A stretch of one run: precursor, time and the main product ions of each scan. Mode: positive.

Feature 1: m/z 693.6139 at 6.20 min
184.976[4%]
221.069[4%]
284.809[5%]
353.266[4%]
356.826[4%]
439.315[6%]
460.800[5%]
487.770[4%]
612.910[4%]
647.894[4%]
649.922[4%]
651.388[4%]
674.472[4%]
675.609[14%]
676.606[6%]
677.583[6%]
690.520[4%]
693.615[100%]

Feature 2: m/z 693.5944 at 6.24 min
121.017[31%]
196.977[28%]
210.959[35%]
228.212[33%]
232.895[33%]
283.876[36%]
317.213[30%]
439.322[74%]
472.759[34%]
558.973[31%]
568.711[35%]
648.292[30%]
675.593[94%]
676.593[100%]
677.585[70%]
678.592[41%]
691.471[30%]
691.512[37%]

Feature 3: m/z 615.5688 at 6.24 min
80.947[100%]
85.102[51%]
154.963[68%]
183.971[55%]
190.849[51%]
236.225[46%]
247.068[34%]
305.914[34%]
317.936[41%]
341.252[51%]
352.866[36%]
362.240[35%]
441.766[43%]
444.873[47%]
510.965[51%]
575.378[42%]
590.979[49%]
613.314[34%]

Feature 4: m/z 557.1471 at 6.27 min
80.949[84%]
169.828[41%]
237.113[40%]
245.192[44%]
251.093[47%]
253.147[34%]
257.913[49%]
284.905[41%]
311.295[59%]
326.983[56%]
392.906[41%]
428.833[39%]
437.185[50%]
456.738[37%]
472.958[34%]
513.405[37%]
554.377[40%]
557.154[100%]

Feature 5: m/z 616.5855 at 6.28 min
80.947[58%]
167.934[63%]
194.045[54%]
278.870[53%]
281.843[95%]
289.949[84%]
331.944[58%]
351.958[97%]
358.768[65%]
401.809[53%]
413.979[77%]
426.915[56%]
465.888[56%]
540.014[100%]
558.006[100%]
560.516[63%]
561.330[54%]
602.020[77%]

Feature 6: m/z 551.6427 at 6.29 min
90.976[41%]
115.960[46%]
183.062[48%]
210.973[54%]
233.078[48%]
250.913[43%]
257.095[69%]
266.008[48%]
282.269[52%]
296.255[100%]
358.146[46%]
374.049[79%]
399.946[46%]
417.787[57%]
437.725[46%]
489.800[49%]
548.873[59%]
549.523[56%]

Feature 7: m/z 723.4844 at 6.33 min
82.944[5%]
254.833[5%]
437.189[6%]
439.193[5%]
477.370[5%]
495.256[9%]
496.276[6%]
511.062[6%]
531.981[5%]
551.330[6%]
551.983[5%]
607.393[22%]
608.393[15%]
663.455[27%]
664.456[16%]
683.664[6%]
685.435[100%]
686.435[23%]

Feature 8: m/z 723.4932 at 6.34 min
495.263[5%]
551.326[9%]
607.383[18%]
663.454[18%]
664.455[15%]
685.433[100%]
686.434[20%]

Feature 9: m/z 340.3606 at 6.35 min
80.950[4%]
102.095[5%]
107.088[4%]
121.100[4%]
138.907[2%]
139.148[3%]
213.114[3%]
215.991[5%]
256.820[5%]
301.080[5%]
304.271[3%]
321.315[5%]
337.773[4%]
337.921[3%]
338.340[5%]
340.362[100%]

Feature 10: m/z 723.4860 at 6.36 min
439.206[5%]
495.264[7%]
551.330[7%]
552.327[4%]
607.390[21%]
608.404[4%]
663.393[4%]
663.457[26%]
664.457[17%]
685.432[100%]
686.441[35%]

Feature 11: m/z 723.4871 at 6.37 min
439.207[6%]
495.264[11%]
551.327[15%]
607.390[18%]
608.385[6%]
663.451[34%]
664.459[17%]
665.452[4%]
685.438[100%]
686.439[31%]

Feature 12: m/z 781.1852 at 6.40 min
114.057[6%]
117.064[6%]
139.070[5%]
149.043[5%]
196.993[6%]
205.060[6%]
223.887[5%]
225.063[7%]
281.050[5%]
357.069[5%]
359.049[6%]
461.330[5%]
473.076[5%]
551.326[5%]
579.212[6%]
607.397[8%]
665.584[8%]
781.182[100%]

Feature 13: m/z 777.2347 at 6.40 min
223.066[49%]
267.001[20%]
281.052[59%]
285.009[24%]
297.083[26%]
299.064[20%]
341.025[18%]
342.031[19%]
355.067[100%]
356.076[58%]
359.026[23%]
371.102[44%]
372.103[49%]
373.103[40%]
374.095[17%]
429.102[21%]
430.090[24%]
447.116[19%]

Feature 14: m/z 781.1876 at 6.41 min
223.070[3%]
224.067[2%]
282.056[2%]
285.008[2%]
297.082[4%]
299.070[2%]
301.066[2%]
342.033[2%]
355.068[3%]
356.069[8%]
357.070[3%]
371.104[4%]
372.111[5%]
373.094[2%]
398.918[2%]
432.088[2%]
446.129[2%]
781.186[100%]

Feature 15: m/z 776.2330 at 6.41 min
223.066[64%]
266.995[17%]
281.051[26%]
285.006[16%]
297.091[33%]
299.063[49%]
355.072[100%]
356.069[45%]
359.037[21%]
361.024[17%]
371.102[78%]
372.102[33%]
429.085[40%]
430.092[30%]
431.088[17%]
445.123[56%]
446.118[19%]
503.103[30%]

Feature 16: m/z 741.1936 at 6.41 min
147.065[13%]
149.047[16%]
281.053[58%]
283.044[15%]
299.061[100%]
301.059[14%]
326.966[13%]
341.017[30%]
355.069[30%]
356.068[16%]
359.028[36%]
360.034[15%]
415.036[22%]
429.094[18%]
430.082[14%]
503.104[19%]
505.106[22%]
685.434[36%]

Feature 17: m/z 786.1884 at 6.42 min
124.088[7%]
782.187[70%]
783.185[100%]
784.183[62%]
786.188[13%]

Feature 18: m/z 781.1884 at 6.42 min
267.002[2%]
281.049[2%]
283.049[2%]
285.013[2%]
299.059[3%]
355.072[3%]
356.073[4%]
357.068[3%]
371.104[4%]
372.103[5%]
373.107[3%]
374.101[2%]
430.097[3%]
431.085[2%]
445.126[4%]
446.123[2%]
447.122[2%]
781.186[100%]

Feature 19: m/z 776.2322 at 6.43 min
223.065[35%]
267.001[19%]
281.053[25%]
297.085[13%]
299.063[26%]
300.066[17%]
341.018[17%]
355.072[58%]
356.074[34%]
357.064[20%]
359.035[15%]
371.102[100%]
372.101[29%]
373.105[13%]
429.089[20%]
445.123[27%]
446.122[16%]
504.111[14%]

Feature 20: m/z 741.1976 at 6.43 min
149.045[29%]
221.087[20%]
225.052[20%]
239.095[31%]
281.052[35%]
299.061[100%]
300.068[28%]
301.058[20%]
326.970[20%]
355.071[24%]
357.077[18%]
359.030[28%]
415.039[20%]
417.034[21%]
429.093[37%]
431.090[18%]
504.103[20%]
685.440[21%]

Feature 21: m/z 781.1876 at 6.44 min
216.924[4%]
223.063[4%]
225.064[3%]
281.051[3%]
285.022[3%]
355.071[6%]
356.072[3%]
372.886[3%]
374.094[3%]
423.297[2%]
429.077[3%]
430.083[5%]
431.093[4%]
432.073[3%]
504.098[3%]
505.102[3%]
663.453[2%]
781.186[100%]

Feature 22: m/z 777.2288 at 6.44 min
224.068[24%]
225.043[19%]
281.053[53%]
282.054[23%]
299.069[37%]
300.064[26%]
355.073[91%]
356.071[65%]
357.065[43%]
359.033[24%]
371.098[100%]
372.100[67%]
373.096[28%]
429.096[28%]
429.898[20%]
445.125[96%]
503.118[30%]
504.108[22%]

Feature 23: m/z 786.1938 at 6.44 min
124.087[37%]
156.956[7%]
169.084[6%]
263.008[7%]
286.300[14%]
295.095[6%]
313.170[6%]
337.718[7%]
384.159[6%]
504.997[6%]
509.598[7%]
527.146[6%]
542.804[7%]
607.413[10%]
615.313[6%]
782.185[54%]
783.188[100%]
784.189[49%]

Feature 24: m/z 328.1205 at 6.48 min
80.947[11%]
143.107[16%]
150.096[14%]
215.881[16%]
239.127[14%]
258.277[16%]
269.034[13%]
274.083[11%]
280.107[43%]
285.070[12%]
291.117[13%]
295.129[24%]
297.148[19%]
311.076[24%]
314.096[37%]
315.111[14%]
326.099[100%]
326.376[11%]

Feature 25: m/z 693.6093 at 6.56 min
80.948[4%]
111.048[6%]
190.897[4%]
254.829[3%]
258.824[4%]
270.140[4%]
274.900[4%]
326.781[3%]
332.838[4%]
359.179[4%]
382.779[3%]
447.684[3%]
550.499[3%]
615.494[3%]
675.609[7%]
676.592[6%]
678.626[4%]
693.614[100%]

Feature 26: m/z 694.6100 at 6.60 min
80.947[8%]
260.822[8%]
298.866[8%]
342.774[8%]
347.172[9%]
418.983[10%]
439.321[9%]
457.238[8%]
508.792[8%]
539.888[8%]
548.420[8%]
562.281[8%]
666.260[9%]
675.591[16%]
675.614[16%]
676.614[23%]
677.612[9%]
694.616[100%]

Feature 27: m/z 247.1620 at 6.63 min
80.947[13%]
107.966[5%]
118.969[7%]
124.087[100%]
125.089[14%]
137.094[8%]
148.088[11%]
165.115[5%]
189.066[5%]
189.118[5%]
206.141[7%]
230.140[5%]
232.896[4%]
239.947[4%]

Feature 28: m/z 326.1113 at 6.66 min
118.064[27%]
150.090[26%]
152.836[39%]
209.089[39%]
215.888[38%]
221.119[61%]
232.854[24%]
233.900[23%]
245.874[21%]
261.901[24%]
263.899[31%]
263.965[26%]
269.100[39%]
271.087[46%]
271.146[29%]
273.961[29%]
290.265[32%]
311.070[100%]

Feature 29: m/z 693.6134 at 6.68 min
138.908[6%]
188.907[7%]
190.904[6%]
277.144[8%]
281.136[6%]
315.899[5%]
385.788[5%]
401.999[8%]
408.991[6%]
439.317[6%]
485.345[5%]
562.163[6%]
674.837[7%]
675.597[14%]
676.604[7%]
677.613[14%]
690.611[6%]
693.614[100%]

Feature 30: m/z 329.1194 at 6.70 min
82.946[16%]
85.102[16%]
96.921[15%]
180.035[16%]
204.221[15%]
217.080[15%]
225.125[16%]
245.000[15%]
263.894[15%]
271.099[24%]
281.908[19%]
284.808[21%]
288.090[15%]
295.133[19%]
313.092[36%]
326.095[15%]
327.097[36%]
329.118[100%]

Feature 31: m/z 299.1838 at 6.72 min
80.947[6%]
251.908[7%]
282.118[6%]
284.133[11%]
299.182[100%]

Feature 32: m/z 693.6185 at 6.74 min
158.986[4%]
187.999[3%]
213.988[3%]
244.846[3%]
278.797[3%]
327.135[3%]
357.816[4%]
388.860[4%]
441.308[4%]
515.984[4%]
528.891[3%]
559.125[4%]
590.555[3%]
675.596[12%]
676.611[11%]
678.589[5%]
691.448[4%]
693.614[100%]

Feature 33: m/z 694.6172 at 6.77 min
90.975[7%]
171.038[7%]
198.068[7%]
232.950[7%]
283.833[6%]
292.924[7%]
357.122[7%]
363.101[7%]
399.818[6%]
439.311[12%]
440.317[9%]
473.221[6%]
492.931[6%]
580.050[7%]
633.201[7%]
675.599[27%]
676.614[20%]
694.616[100%]

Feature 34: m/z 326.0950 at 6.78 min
80.945[6%]
117.958[8%]
124.007[8%]
199.921[6%]
204.082[9%]
212.030[8%]
227.100[7%]
233.900[7%]
235.899[12%]
263.890[8%]
264.901[6%]
266.772[7%]
279.906[16%]
283.175[6%]
310.083[8%]
311.075[8%]
324.340[8%]
326.099[100%]

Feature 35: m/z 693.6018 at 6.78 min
138.906[66%]
217.897[36%]
264.068[34%]
276.131[31%]
278.805[30%]
298.010[35%]
307.193[30%]
321.955[40%]
414.114[33%]
437.198[37%]
441.316[40%]
455.732[34%]
518.694[35%]
675.612[100%]
676.610[78%]
677.593[55%]
691.474[36%]
691.514[45%]

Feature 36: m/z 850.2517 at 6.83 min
223.065[21%]
281.049[21%]
285.009[13%]
297.081[10%]
299.063[29%]
355.071[100%]
356.071[43%]
357.068[27%]
359.033[16%]
371.102[88%]
372.106[17%]
373.089[19%]
429.090[45%]
430.089[12%]
431.091[18%]
445.124[46%]
447.122[11%]
521.130[17%]

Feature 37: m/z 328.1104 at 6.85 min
90.979[6%]
129.942[6%]
150.087[6%]
182.067[6%]
195.059[6%]
207.953[6%]
245.883[10%]
255.115[6%]
270.138[8%]
285.299[6%]
286.110[6%]
296.053[12%]
298.064[6%]
311.071[19%]
325.893[8%]
326.098[55%]
326.348[10%]
328.110[100%]

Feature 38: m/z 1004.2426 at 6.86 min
140.072[21%]
256.821[27%]
292.968[18%]
331.998[18%]
357.069[15%]
429.089[16%]
446.122[17%]
448.103[20%]
532.990[16%]
598.392[16%]
627.248[19%]
673.575[19%]
756.087[17%]
787.740[17%]
836.566[19%]
837.810[17%]
996.113[16%]
1004.249[100%]

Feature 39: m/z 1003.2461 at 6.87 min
167.059[12%]
224.054[13%]
310.227[10%]
347.028[11%]
355.075[15%]
356.076[21%]
360.068[11%]
371.102[43%]
372.109[23%]
373.097[39%]
430.090[14%]
445.119[20%]
447.119[16%]
451.307[11%]
604.687[12%]
650.781[12%]
687.459[10%]
1003.250[100%]

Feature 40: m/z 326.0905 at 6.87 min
80.949[12%]
82.943[10%]
90.975[10%]
140.975[10%]
150.094[11%]
192.208[13%]
199.075[12%]
245.816[10%]
251.010[10%]
259.017[9%]
278.094[8%]
279.908[9%]
284.155[9%]
285.080[11%]
296.045[12%]
310.061[9%]
311.069[21%]
326.094[100%]

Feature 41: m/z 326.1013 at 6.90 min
80.948[54%]
148.985[28%]
217.000[31%]
238.882[24%]
242.170[21%]
243.887[21%]
255.114[19%]
260.204[25%]
261.892[19%]
263.018[22%]
266.085[31%]
267.127[27%]
279.105[19%]
283.127[23%]
285.076[24%]
296.042[19%]
311.075[100%]
312.063[31%]

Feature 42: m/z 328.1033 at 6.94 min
90.975[30%]
190.967[35%]
202.822[34%]
210.064[33%]
235.286[38%]
245.885[49%]
255.115[68%]
261.899[40%]
263.887[33%]
268.050[32%]
282.279[33%]
285.073[31%]
296.056[37%]
297.057[32%]
305.972[41%]
310.070[34%]
314.096[66%]
326.098[100%]

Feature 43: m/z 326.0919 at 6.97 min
80.949[46%]
90.980[43%]
153.051[47%]
185.066[38%]
187.993[58%]
189.082[41%]
202.872[46%]
243.890[100%]
245.884[54%]
261.897[45%]
268.055[36%]
269.066[38%]
269.931[69%]
285.071[61%]
296.050[96%]
299.059[41%]
311.068[88%]
312.072[38%]

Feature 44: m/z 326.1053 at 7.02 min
80.947[25%]
90.977[26%]
131.077[35%]
228.899[28%]
233.905[51%]
243.892[39%]
266.043[39%]
269.046[28%]
269.121[39%]
278.090[25%]
279.908[52%]
280.111[100%]
285.057[27%]
285.306[39%]
296.053[68%]
311.071[94%]
312.078[38%]
313.089[49%]

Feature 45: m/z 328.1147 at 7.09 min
149.070[5%]
150.091[8%]
180.047[5%]
187.994[6%]
225.886[6%]
226.990[7%]
241.939[6%]
242.069[7%]
263.891[6%]
266.063[9%]
269.129[6%]
311.069[9%]
312.081[6%]
314.087[6%]
326.097[39%]
326.298[8%]
326.344[7%]
328.112[100%]

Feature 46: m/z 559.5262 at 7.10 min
80.947[31%]
82.945[10%]
107.965[22%]
239.968[13%]
256.824[11%]
266.849[11%]
266.901[11%]
272.210[11%]
286.842[12%]
293.868[14%]
322.972[12%]
387.370[12%]
422.006[10%]
444.213[14%]
446.178[10%]
497.027[10%]
497.733[15%]
559.519[100%]

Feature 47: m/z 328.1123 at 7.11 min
82.943[11%]
144.005[13%]
151.101[13%]
158.967[15%]
183.999[13%]
190.900[13%]
215.891[12%]
235.266[15%]
245.890[12%]
255.128[13%]
263.890[21%]
280.099[17%]
286.883[14%]
294.123[18%]
296.047[28%]
311.065[43%]
326.100[100%]
328.114[93%]

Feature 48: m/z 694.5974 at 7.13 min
80.950[47%]
107.968[50%]
206.894[53%]
208.896[50%]
332.843[49%]
432.709[79%]
436.971[47%]
441.346[70%]
545.900[49%]
569.371[50%]
632.996[54%]
636.451[70%]
660.900[57%]
669.552[47%]
675.585[100%]
676.613[51%]
677.582[57%]
678.612[56%]

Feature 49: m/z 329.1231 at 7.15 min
165.998[71%]
184.004[49%]
196.111[100%]
196.864[57%]
209.178[41%]
269.005[63%]
269.128[67%]
287.062[76%]
295.145[47%]
297.033[59%]
297.150[82%]
313.065[51%]
324.069[47%]
327.107[63%]

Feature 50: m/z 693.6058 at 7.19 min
148.943[43%]
189.992[38%]
264.852[48%]
280.267[48%]
294.944[42%]
387.911[38%]
404.019[39%]
404.826[57%]
441.316[38%]
444.822[43%]
529.991[40%]
547.454[42%]
564.535[39%]
575.516[43%]
612.993[44%]
655.984[40%]
675.592[100%]
677.577[45%]

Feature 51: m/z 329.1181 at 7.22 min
134.061[11%]
158.961[13%]
184.009[13%]
213.012[15%]
237.091[10%]
263.889[11%]
273.061[13%]
280.092[11%]
287.157[13%]
295.125[18%]
296.139[16%]
297.150[14%]
310.320[11%]
313.079[13%]
314.095[17%]
327.100[34%]
327.375[13%]
329.116[100%]

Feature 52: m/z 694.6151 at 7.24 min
80.954[9%]
207.060[10%]
267.815[9%]
286.092[10%]
286.830[10%]
412.965[9%]
425.324[9%]
531.992[9%]
603.805[10%]
614.297[9%]
630.003[9%]
633.154[18%]
655.899[9%]
675.596[38%]
676.600[13%]
677.574[9%]
691.453[9%]
694.619[100%]

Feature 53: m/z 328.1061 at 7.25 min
80.946[13%]
90.975[20%]
158.961[9%]
180.046[17%]
184.023[12%]
191.034[13%]
196.016[9%]
211.003[10%]
239.908[8%]
265.884[8%]
281.118[12%]
281.900[14%]
296.049[14%]
311.076[24%]
312.076[13%]
313.086[16%]
314.096[12%]
326.097[100%]

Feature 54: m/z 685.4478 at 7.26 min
185.891[80%]
213.241[100%]
218.920[76%]
232.003[100%]
256.817[67%]
284.955[67%]
295.892[64%]
314.126[82%]
314.961[62%]
337.989[62%]
343.159[64%]
345.980[69%]
410.885[78%]
489.072[64%]
514.955[91%]
613.222[82%]
668.833[73%]
683.425[73%]

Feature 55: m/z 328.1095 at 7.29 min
163.885[5%]
184.002[8%]
240.118[5%]
255.111[7%]
268.059[6%]
269.133[5%]
271.091[5%]
272.140[5%]
286.071[6%]
287.964[6%]
288.091[8%]
299.067[9%]
311.075[19%]
312.075[5%]
313.079[12%]
314.090[11%]
326.100[49%]
328.112[100%]

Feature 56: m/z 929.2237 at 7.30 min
207.035[10%]
216.920[10%]
313.939[9%]
333.863[9%]
355.070[9%]
357.072[14%]
372.112[9%]
373.102[22%]
387.779[11%]
429.085[8%]
430.099[8%]
430.715[11%]
445.096[9%]
454.885[8%]
501.704[10%]
673.020[8%]
746.700[14%]
929.225[100%]

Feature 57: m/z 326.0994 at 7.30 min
83.010[9%]
158.963[8%]
164.019[7%]
188.984[9%]
204.052[8%]
210.964[11%]
261.896[8%]
263.892[9%]
267.111[7%]
278.097[7%]
286.069[7%]
294.089[7%]
296.047[9%]
298.060[7%]
306.893[7%]
311.071[47%]
312.282[8%]
326.098[100%]

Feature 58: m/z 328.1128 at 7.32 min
80.946[22%]
109.091[11%]
147.117[10%]
150.090[14%]
203.887[12%]
228.101[14%]
238.096[11%]
269.127[16%]
280.106[33%]
295.128[20%]
296.046[25%]
311.073[31%]
312.075[14%]
312.909[12%]
313.093[17%]
314.090[17%]
326.100[100%]
328.115[100%]

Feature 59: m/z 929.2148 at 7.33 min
99.009[30%]
184.889[33%]
190.998[28%]
208.911[30%]
223.069[28%]
283.064[28%]
300.084[37%]
339.154[28%]
346.834[32%]
371.096[89%]
372.103[100%]
449.132[47%]
528.921[28%]
606.729[30%]
606.904[28%]
697.598[32%]
793.991[36%]
818.681[45%]

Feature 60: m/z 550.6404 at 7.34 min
80.926[28%]
80.947[52%]
107.968[32%]
132.961[30%]
158.960[24%]
199.000[31%]
275.174[33%]
287.141[32%]
296.331[40%]
298.352[100%]
308.869[25%]
318.011[30%]
409.754[28%]
441.057[32%]
449.146[23%]
504.750[34%]
508.780[31%]
509.056[40%]

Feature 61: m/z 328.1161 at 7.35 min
90.977[7%]
120.081[9%]
150.091[15%]
269.134[10%]
270.065[10%]
271.064[9%]
272.072[11%]
280.108[10%]
286.076[8%]
296.042[10%]
298.049[10%]
300.071[7%]
311.073[29%]
312.078[9%]
314.089[20%]
326.063[11%]
326.099[68%]
328.113[100%]

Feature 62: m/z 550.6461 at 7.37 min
216.925[16%]
218.924[18%]
226.954[30%]
256.808[15%]
264.921[17%]
270.853[34%]
278.864[22%]
279.881[32%]
288.832[19%]
298.347[100%]
299.343[14%]
362.757[15%]
387.314[24%]
407.813[24%]
412.920[31%]
415.118[22%]
492.809[19%]
548.082[15%]

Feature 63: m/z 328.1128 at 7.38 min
80.945[6%]
142.896[8%]
151.102[9%]
210.073[6%]
242.857[9%]
270.128[8%]
272.193[6%]
279.048[6%]
285.071[12%]
285.309[7%]
296.052[22%]
299.067[13%]
311.076[10%]
312.091[6%]
314.093[9%]
326.095[57%]
326.396[12%]
328.114[100%]

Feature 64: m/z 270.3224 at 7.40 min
82.945[3%]
102.125[3%]
135.001[3%]
144.061[3%]
180.085[5%]
186.221[9%]
187.225[4%]
188.029[4%]
213.124[5%]
215.144[4%]
229.145[4%]
254.245[4%]
255.251[4%]
270.319[100%]

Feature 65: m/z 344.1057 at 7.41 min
80.948[12%]
90.977[10%]
108.042[6%]
133.053[5%]
149.023[6%]
200.142[5%]
218.085[4%]
218.919[7%]
222.067[5%]
243.111[5%]
271.112[7%]
275.116[9%]
296.105[7%]
313.049[9%]
326.060[5%]
327.067[12%]
342.096[33%]
344.105[100%]

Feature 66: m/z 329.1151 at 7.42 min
120.081[28%]
136.020[12%]
150.093[17%]
151.094[14%]
240.086[15%]
255.117[14%]
269.058[20%]
270.130[20%]
280.105[27%]
288.090[29%]
289.097[20%]
295.136[30%]
297.060[29%]
298.058[22%]
313.088[37%]
316.107[14%]
327.107[20%]
329.117[100%]

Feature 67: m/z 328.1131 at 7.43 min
120.082[10%]
150.094[5%]
252.109[7%]
269.056[6%]
270.133[6%]
280.107[10%]
283.124[5%]
296.056[17%]
297.049[6%]
297.328[6%]
301.081[8%]
311.070[18%]
312.085[12%]
313.087[14%]
314.094[16%]
326.098[54%]
326.376[7%]
328.111[100%]

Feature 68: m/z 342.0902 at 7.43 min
95.083[8%]
123.068[8%]
138.905[10%]
140.071[16%]
180.037[8%]
230.046[9%]
252.086[19%]
254.098[11%]
266.011[14%]
266.040[22%]
281.063[14%]
285.130[8%]
294.118[9%]
311.126[10%]
327.070[18%]
327.125[11%]
340.399[9%]
342.093[100%]

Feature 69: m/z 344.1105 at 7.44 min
80.948[11%]
82.945[7%]
108.987[6%]
123.068[13%]
134.045[5%]
137.084[6%]
139.085[9%]
166.086[10%]
216.921[11%]
218.927[8%]
238.095[5%]
252.078[8%]
281.066[8%]
296.104[6%]
311.125[7%]
327.074[5%]
342.090[43%]
344.107[100%]

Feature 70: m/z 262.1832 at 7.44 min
90.975[9%]
117.067[7%]
123.043[7%]
133.064[8%]
133.101[8%]
135.122[4%]
145.064[9%]
148.090[7%]
149.059[9%]
174.070[7%]
176.103[10%]
189.094[6%]
220.173[14%]
245.159[8%]
256.893[10%]
262.181[100%]

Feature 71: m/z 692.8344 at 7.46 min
158.966[28%]
216.921[62%]
221.918[36%]
226.953[100%]
242.920[15%]
311.300[18%]
352.897[16%]
385.902[15%]
389.196[15%]
420.880[15%]
439.313[30%]
488.865[22%]
493.139[15%]
556.857[21%]
558.866[15%]
675.612[34%]
676.601[36%]
677.586[21%]

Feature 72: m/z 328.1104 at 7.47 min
120.080[9%]
150.095[5%]
238.092[5%]
269.129[4%]
271.076[4%]
280.114[5%]
283.133[5%]
288.091[5%]
295.129[4%]
296.050[14%]
299.071[8%]
311.077[12%]
312.080[5%]
313.090[4%]
314.097[5%]
326.097[44%]
326.376[4%]
328.112[100%]

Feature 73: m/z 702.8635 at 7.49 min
90.976[13%]
158.965[36%]
216.919[9%]
223.915[11%]
226.951[100%]
274.900[8%]
294.936[9%]
295.936[11%]
346.778[11%]
362.913[14%]
425.833[11%]
430.911[68%]
498.904[13%]
507.880[8%]
564.901[15%]
566.876[29%]
666.126[14%]
699.390[8%]

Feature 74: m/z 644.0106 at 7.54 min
188.917[7%]
222.893[9%]
232.934[7%]
243.840[9%]
321.818[7%]
331.040[5%]
347.827[9%]
365.812[9%]
371.794[5%]
429.062[7%]
469.783[6%]
472.772[6%]
504.787[6%]
515.797[10%]
562.725[8%]
586.728[6%]
640.877[9%]
644.015[100%]

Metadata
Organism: Homo sapiens
Mass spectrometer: maXis
Run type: standard
Title: DrugMetabolism
Tags: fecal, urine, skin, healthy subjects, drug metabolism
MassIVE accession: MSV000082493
